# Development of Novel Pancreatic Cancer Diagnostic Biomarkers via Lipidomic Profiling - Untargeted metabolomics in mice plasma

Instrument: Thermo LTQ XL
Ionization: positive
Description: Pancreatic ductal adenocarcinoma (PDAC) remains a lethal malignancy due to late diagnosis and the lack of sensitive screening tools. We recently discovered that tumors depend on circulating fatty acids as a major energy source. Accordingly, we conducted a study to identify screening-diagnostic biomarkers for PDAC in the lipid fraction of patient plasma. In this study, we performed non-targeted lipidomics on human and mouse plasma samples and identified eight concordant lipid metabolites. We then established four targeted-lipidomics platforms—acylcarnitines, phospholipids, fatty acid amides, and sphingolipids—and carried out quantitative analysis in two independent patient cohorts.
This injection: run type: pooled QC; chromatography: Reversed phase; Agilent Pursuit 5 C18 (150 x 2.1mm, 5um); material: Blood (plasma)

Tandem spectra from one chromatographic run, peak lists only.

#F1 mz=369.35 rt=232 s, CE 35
353.34: 999, 243.16: 242, 261.24: 236, 352.67: 204, 335.38: 176, 161.00: 168, 257.13: 141, 233.22: 98, 327.22: 98, 175.13: 97

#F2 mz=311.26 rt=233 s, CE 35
293.30: 999, 237.15: 774, 219.27: 644, 134.94: 545, 235.22: 428, 120.94: 389, 279.32: 381, 149.03: 378, 275.28: 371, 122.96: 339

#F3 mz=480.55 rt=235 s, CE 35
256.25: 999, 420.35: 387, 461.39: 343, 338.33: 216, 257.32: 152, 419.41: 130, 462.41: 127, 284.34: 121, 339.27: 101, 228.34: 90

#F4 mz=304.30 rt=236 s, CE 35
259.08: 999, 161.03: 530, 104.85: 530, 146.91: 505, 175.05: 453, 286.27: 410, 132.98: 406, 118.93: 352, 212.11: 345, 90.89: 317

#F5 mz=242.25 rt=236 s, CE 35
87.87: 999, 101.96: 929, 223.11: 677, 115.88: 414, 224.19: 269, 205.15: 199, 130.01: 188, 200.08: 181, 158.09: 161, 96.86: 160

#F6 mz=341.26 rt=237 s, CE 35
323.28: 999, 281.14: 954, 283.31: 770, 299.20: 465, 322.34: 427, 309.35: 359, 298.49: 245, 327.02: 167, 324.60: 153, 305.36: 121

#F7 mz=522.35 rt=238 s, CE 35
183.97: 999, 504.49: 740, 503.47: 307, 185.02: 25

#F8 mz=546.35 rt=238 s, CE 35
528.50: 999, 184.03: 348, 527.56: 222, 486.36: 155, 487.35: 29, 485.46: 24

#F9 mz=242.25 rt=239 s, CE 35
223.15: 999, 101.91: 847, 87.92: 821, 224.20: 402, 115.98: 350, 199.07: 278, 149.10: 272, 225.05: 272, 200.11: 264, 130.00: 256

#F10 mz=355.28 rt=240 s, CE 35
263.20: 999, 337.29: 984, 245.18: 522, 265.24: 148, 281.34: 101, 247.18: 55, 319.32: 51, 163.08: 43, 165.12: 39, 149.10: 38

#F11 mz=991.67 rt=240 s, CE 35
496.38: 999, 478.45: 440, 599.46: 70, 510.53: 67, 497.58: 22

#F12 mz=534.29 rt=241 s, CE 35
475.26: 999, 516.48: 41, 477.68: 24

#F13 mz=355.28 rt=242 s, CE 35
263.24: 999, 337.32: 995, 245.17: 528, 265.28: 160, 281.29: 97, 247.26: 68, 319.29: 46, 175.07: 41, 165.07: 38, 163.13: 37

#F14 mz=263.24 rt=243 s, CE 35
245.20: 999, 165.00: 77, 161.02: 72, 148.96: 71, 175.10: 67, 120.94: 66, 163.09: 63, 109.02: 59, 123.05: 53, 94.84: 49

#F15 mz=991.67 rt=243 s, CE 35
496.40: 999, 478.44: 459, 599.41: 64, 510.44: 63

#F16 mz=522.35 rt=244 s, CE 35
504.41: 999, 183.99: 272, 505.54: 65

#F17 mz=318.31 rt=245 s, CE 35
226.21: 999, 299.35: 157, 90.82: 140, 227.24: 106, 105.95: 24, 300.28: 21

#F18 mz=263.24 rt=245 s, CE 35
245.18: 999, 160.98: 77, 165.14: 71, 175.02: 69, 149.08: 68, 108.92: 65, 163.11: 59, 179.03: 58, 120.92: 57, 94.91: 55

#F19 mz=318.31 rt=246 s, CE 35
226.20: 999, 299.38: 198, 90.82: 150, 227.25: 144, 300.28: 30

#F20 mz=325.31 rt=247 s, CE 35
283.17: 999, 265.21: 138, 307.26: 41, 247.26: 28, 186.22: 22

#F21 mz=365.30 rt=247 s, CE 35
230.17: 999, 346.42: 756, 323.21: 661, 309.30: 652, 347.38: 466, 307.40: 190, 253.31: 177, 333.34: 117, 291.24: 83, 318.25: 73

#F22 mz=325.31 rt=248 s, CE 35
283.14: 999, 265.18: 119, 307.28: 39, 186.15: 28, 247.28: 26

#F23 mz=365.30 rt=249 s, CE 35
230.25: 999, 323.32: 764, 346.36: 712, 309.30: 566, 347.36: 536, 307.34: 211, 253.28: 190, 310.37: 127, 305.32: 117, 318.40: 114

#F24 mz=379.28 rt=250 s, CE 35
363.40: 999, 289.36: 518, 245.26: 337, 362.43: 240, 244.25: 235, 338.35: 210, 222.16: 209, 334.31: 204, 193.08: 143, 287.30: 140

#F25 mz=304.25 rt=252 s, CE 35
93.84: 999, 285.29: 337, 245.20: 184, 243.28: 181, 259.14: 171, 106.97: 168, 287.20: 165, 271.14: 157, 247.21: 148, 161.13: 142

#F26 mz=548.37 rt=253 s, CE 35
530.52: 999, 183.99: 274, 529.42: 71

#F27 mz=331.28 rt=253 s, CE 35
313.33: 999, 284.33: 306, 252.85: 122, 314.39: 72, 312.25: 61, 254.97: 58, 271.21: 36, 254.11: 29, 176.94: 26, 228.17: 21

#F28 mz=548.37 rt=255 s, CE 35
530.50: 999, 183.99: 295, 529.66: 155

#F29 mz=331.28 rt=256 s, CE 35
313.32: 999, 284.28: 549, 312.40: 266, 219.14: 239, 253.07: 205, 237.17: 148, 314.35: 127, 298.19: 85, 288.29: 80, 254.98: 78

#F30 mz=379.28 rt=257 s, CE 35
361.42: 999, 230.13: 467, 336.54: 393, 347.40: 393, 244.32: 261, 305.22: 180, 323.44: 176, 337.41: 174, 360.49: 171, 332.39: 171

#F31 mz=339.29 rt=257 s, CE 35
265.25: 999, 247.19: 648, 134.95: 463, 149.01: 370, 120.95: 361, 108.96: 243, 163.13: 220, 321.32: 180, 177.12: 147, 106.91: 134

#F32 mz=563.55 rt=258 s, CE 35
282.27: 999, 503.34: 682, 504.36: 174, 505.42: 94, 247.19: 59, 265.30: 49, 545.55: 37, 544.82: 35, 162.85: 24, 546.61: 20

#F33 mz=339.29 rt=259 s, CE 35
265.26: 999, 247.22: 701, 135.02: 470, 120.93: 435, 148.98: 382, 108.99: 260, 162.99: 206, 106.97: 149, 321.36: 145, 177.16: 140

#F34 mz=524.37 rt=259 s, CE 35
183.99: 999, 506.51: 701, 505.64: 169

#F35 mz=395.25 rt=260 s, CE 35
377.36: 999, 376.39: 391, 363.37: 223, 259.30: 188, 362.37: 172, 335.25: 165, 359.51: 146, 282.39: 143, 258.35: 142, 353.26: 133

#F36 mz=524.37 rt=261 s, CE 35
183.97: 999, 506.52: 773, 505.57: 195

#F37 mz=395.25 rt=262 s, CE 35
377.49: 999, 376.46: 427, 363.35: 347, 259.44: 271, 258.51: 180, 362.28: 173, 230.28: 124, 323.06: 111, 349.42: 106, 335.28: 102

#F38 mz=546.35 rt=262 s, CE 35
487.30: 999, 488.37: 64, 528.46: 55, 527.44: 30, 341.32: 28, 184.04: 23

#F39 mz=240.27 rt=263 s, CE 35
96.89: 999, 82.87: 819, 110.99: 364, 133.08: 153, 84.94: 145, 221.15: 123, 70.91: 70, 80.93: 47, 94.94: 46, 97.96: 42

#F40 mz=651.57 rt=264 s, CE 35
337.35: 999

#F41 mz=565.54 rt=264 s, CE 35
283.26: 999, 505.48: 605, 240.26: 456, 282.42: 100, 507.36: 74, 506.34: 28, 547.53: 26, 548.58: 21

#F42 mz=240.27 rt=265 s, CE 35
96.89: 999, 82.91: 816, 110.97: 383, 132.90: 227, 84.98: 119, 221.09: 99, 70.88: 76, 124.94: 58, 80.94: 45, 94.90: 43

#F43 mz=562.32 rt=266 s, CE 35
503.41: 999

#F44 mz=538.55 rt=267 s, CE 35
492.67: 999, 520.71: 313, 493.70: 167, 282.36: 79, 254.32: 52, 520.10: 51, 521.59: 27, 283.32: 25

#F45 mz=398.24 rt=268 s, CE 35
339.39: 999, 301.18: 794, 219.14: 762, 241.24: 483, 380.87: 434, 347.39: 411, 365.37: 397, 157.15: 394, 381.49: 368, 149.07: 348

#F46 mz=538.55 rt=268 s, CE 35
492.70: 999, 520.63: 427, 493.68: 160, 282.36: 87, 254.30: 52, 521.63: 30, 283.34: 26

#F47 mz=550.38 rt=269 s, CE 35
532.50: 999, 183.96: 245, 490.43: 38

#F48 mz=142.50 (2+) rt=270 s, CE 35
124.94: 999, 110.93: 647, 96.98: 526, 124.13: 227, 82.94: 128, 96.34: 79, 68.86: 78, 106.96: 69, 85.81: 53, 84.95: 50

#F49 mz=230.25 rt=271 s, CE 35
194.07: 999, 212.10: 884, 176.07: 709, 211.08: 460, 70.78: 298, 84.85: 288, 96.88: 116, 175.25: 101, 193.22: 96, 195.13: 93

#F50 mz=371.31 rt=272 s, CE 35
311.31: 999, 259.08: 818, 128.94: 689, 146.83: 599, 355.05: 518, 240.86: 350, 312.25: 167, 353.33: 152, 110.91: 152, 352.41: 139

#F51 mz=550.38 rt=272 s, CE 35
532.45: 999, 183.96: 231, 533.44: 26, 490.40: 24

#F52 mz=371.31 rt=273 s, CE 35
311.31: 999, 259.06: 579, 146.99: 467, 128.89: 465, 355.08: 290, 312.32: 192, 240.96: 189, 110.85: 106, 258.40: 79, 240.28: 68

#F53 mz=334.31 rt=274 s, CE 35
317.23: 999, 299.33: 281, 238.13: 78, 252.33: 67, 212.20: 65, 224.15: 64, 278.30: 61, 264.32: 59, 210.16: 55, 226.15: 51

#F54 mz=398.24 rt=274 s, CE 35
353.38: 999, 379.32: 727, 339.27: 533, 365.30: 499, 380.48: 330, 383.21: 300, 337.34: 295, 301.11: 272, 285.22: 236, 354.47: 207

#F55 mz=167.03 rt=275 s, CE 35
148.88: 999

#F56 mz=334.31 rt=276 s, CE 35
317.40: 999, 299.33: 304, 278.30: 93, 238.21: 88, 275.14: 75, 224.20: 71, 316.43: 65, 210.11: 62, 198.13: 58, 252.24: 57

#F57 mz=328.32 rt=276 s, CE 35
310.37: 999, 311.26: 460, 250.90: 457, 309.32: 300, 238.18: 290, 257.33: 215, 295.23: 129, 285.27: 126, 283.27: 102, 174.89: 93

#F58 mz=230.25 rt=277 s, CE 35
212.14: 999, 194.00: 991, 84.91: 871, 70.90: 839, 176.06: 621, 211.10: 542, 96.88: 251, 82.92: 197, 213.21: 124, 98.90: 121

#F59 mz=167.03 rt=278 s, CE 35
148.91: 999

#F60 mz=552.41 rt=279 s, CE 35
533.49: 999, 534.49: 346, 184.04: 254, 475.35: 100, 495.40: 98, 519.42: 86, 535.41: 63, 469.50: 57, 520.69: 56, 494.42: 51

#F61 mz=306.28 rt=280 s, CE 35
249.04: 999, 287.31: 197, 250.12: 185, 273.17: 90, 223.22: 74, 288.33: 72, 289.29: 72, 221.21: 59, 274.29: 43, 222.39: 40

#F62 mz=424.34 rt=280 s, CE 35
245.18: 999, 405.41: 767, 263.24: 603, 175.01: 424, 161.07: 384, 189.12: 368, 406.43: 321, 146.98: 234, 179.17: 229, 163.13: 225

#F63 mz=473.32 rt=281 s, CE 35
417.28: 999, 361.25: 414

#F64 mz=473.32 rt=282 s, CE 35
417.26: 999, 361.24: 420

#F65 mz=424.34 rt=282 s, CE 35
245.22: 999, 405.41: 722, 263.22: 537, 175.13: 477, 160.96: 380, 189.13: 340, 146.97: 288, 406.48: 270, 179.06: 234, 193.05: 220

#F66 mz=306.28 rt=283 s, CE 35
249.03: 999, 250.07: 109, 273.15: 34, 288.33: 24, 287.30: 24

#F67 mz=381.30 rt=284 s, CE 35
362.55: 999, 363.44: 677, 345.47: 473, 349.38: 247, 348.29: 187, 321.29: 141, 317.52: 135, 361.84: 121, 352.48: 120, 179.12: 106

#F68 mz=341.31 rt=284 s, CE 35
254.28: 999, 270.29: 600, 283.23: 376, 312.37: 316, 310.34: 264, 296.37: 262, 101.96: 239, 298.34: 173, 322.32: 165, 179.02: 143

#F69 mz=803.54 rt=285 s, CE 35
413.32: 999

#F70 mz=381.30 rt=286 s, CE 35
363.50: 999, 362.53: 553, 345.36: 507, 321.33: 207, 339.31: 162, 349.29: 159, 335.34: 123, 338.23: 96, 122.95: 89, 165.10: 79

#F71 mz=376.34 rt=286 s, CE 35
302.16: 999, 293.22: 701, 358.52: 322, 359.29: 309, 319.31: 250, 209.14: 225, 313.45: 225, 357.33: 209, 303.28: 160, 292.22: 154

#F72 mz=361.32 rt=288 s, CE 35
242.25: 999, 305.22: 369, 342.34: 251, 343.29: 131, 303.24: 116, 249.12: 79, 298.40: 69, 306.28: 65, 268.20: 63, 301.25: 59

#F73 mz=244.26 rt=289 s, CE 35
226.22: 999, 84.94: 600, 225.33: 313, 96.94: 211, 227.14: 190, 186.91: 165, 82.91: 162, 185.03: 146, 173.13: 100, 201.10: 89

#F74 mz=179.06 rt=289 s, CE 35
118.87: 999, 179.08: 273, 161.01: 193, 109.03: 73, 119.95: 72, 123.07: 58, 137.04: 52, 152.00: 39, 150.86: 37, 94.92: 37

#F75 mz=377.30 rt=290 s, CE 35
242.22: 999, 302.18: 169, 293.30: 119, 284.25: 86, 243.34: 82, 359.28: 77, 258.25: 64, 209.04: 46, 319.21: 45, 345.23: 35

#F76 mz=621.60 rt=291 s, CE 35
311.27: 999, 561.55: 666, 268.29: 543

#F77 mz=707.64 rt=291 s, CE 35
365.33: 999

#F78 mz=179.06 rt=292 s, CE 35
118.87: 999, 178.95: 294, 160.99: 104, 119.94: 97, 123.03: 48, 137.02: 42, 102.93: 37, 108.99: 31, 150.00: 28, 160.22: 24

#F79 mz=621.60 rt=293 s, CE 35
311.27: 999, 561.57: 714, 268.29: 571, 604.61: 20

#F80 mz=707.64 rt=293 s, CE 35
365.44: 999

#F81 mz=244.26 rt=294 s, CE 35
226.25: 999, 84.90: 583, 227.18: 201, 187.05: 175, 225.16: 173, 96.95: 168, 82.82: 153, 98.97: 116, 201.03: 109, 183.11: 101

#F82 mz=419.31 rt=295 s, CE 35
284.32: 999

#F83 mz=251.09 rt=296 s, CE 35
178.96: 999, 191.00: 307, 233.08: 31, 179.97: 22

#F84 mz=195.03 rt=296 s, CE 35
116.81: 999, 134.71: 250, 152.90: 104, 176.88: 98, 163.00: 60, 132.94: 59, 166.99: 52, 88.92: 44, 117.82: 26, 158.91: 24

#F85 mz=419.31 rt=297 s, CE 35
284.31: 999

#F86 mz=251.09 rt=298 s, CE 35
179.00: 999, 190.97: 297, 233.16: 25, 180.04: 20

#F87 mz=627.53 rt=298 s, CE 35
341.36: 999, 608.54: 42, 269.22: 37, 590.58: 35, 395.42: 23, 203.21: 21

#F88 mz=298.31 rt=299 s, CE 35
279.23: 999, 280.25: 415, 214.22: 391, 200.11: 388, 186.06: 350, 228.34: 314, 242.31: 263, 261.25: 212, 256.28: 198, 265.14: 193

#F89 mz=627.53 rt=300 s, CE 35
341.31: 999, 608.49: 47, 269.26: 38, 590.69: 33, 401.31: 24, 395.41: 22, 203.18: 20

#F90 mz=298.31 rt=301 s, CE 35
214.26: 999, 200.09: 957, 242.28: 706, 186.07: 679, 228.22: 549, 172.03: 543, 256.35: 516, 158.11: 226, 144.03: 224, 201.06: 206

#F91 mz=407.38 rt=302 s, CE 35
351.37: 999, 295.28: 235, 352.34: 221, 296.28: 43, 272.33: 25

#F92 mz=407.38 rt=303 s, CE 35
351.38: 999, 295.30: 236, 352.39: 214, 296.27: 38, 272.28: 32

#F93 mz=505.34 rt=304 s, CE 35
370.38: 999, 237.06: 25

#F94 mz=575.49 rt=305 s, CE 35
558.62: 999

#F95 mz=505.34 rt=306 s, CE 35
370.40: 999, 237.11: 26

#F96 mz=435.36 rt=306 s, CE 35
402.32: 999, 322.83: 948, 299.35: 645, 403.40: 449, 417.43: 448, 298.31: 381, 210.84: 356, 416.66: 203, 270.31: 191, 377.31: 145

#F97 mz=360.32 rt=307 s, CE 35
341.42: 999, 342.36: 615, 303.23: 384, 343.38: 281, 164.15: 279, 299.30: 278, 268.48: 268, 301.35: 259, 305.35: 241, 178.14: 215

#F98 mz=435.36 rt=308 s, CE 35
323.01: 999, 210.91: 343, 322.21: 149, 210.15: 136, 209.32: 41, 402.41: 33, 321.40: 32, 299.42: 27, 417.51: 26, 298.40: 21

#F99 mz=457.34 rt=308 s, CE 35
345.29: 999, 233.02: 339, 346.27: 97, 234.08: 23

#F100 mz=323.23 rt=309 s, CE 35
304.36: 999, 306.42: 164, 305.30: 129, 256.21: 109, 120.98: 60, 98.76: 53, 149.03: 52, 210.59: 49, 134.98: 48, 248.29: 47
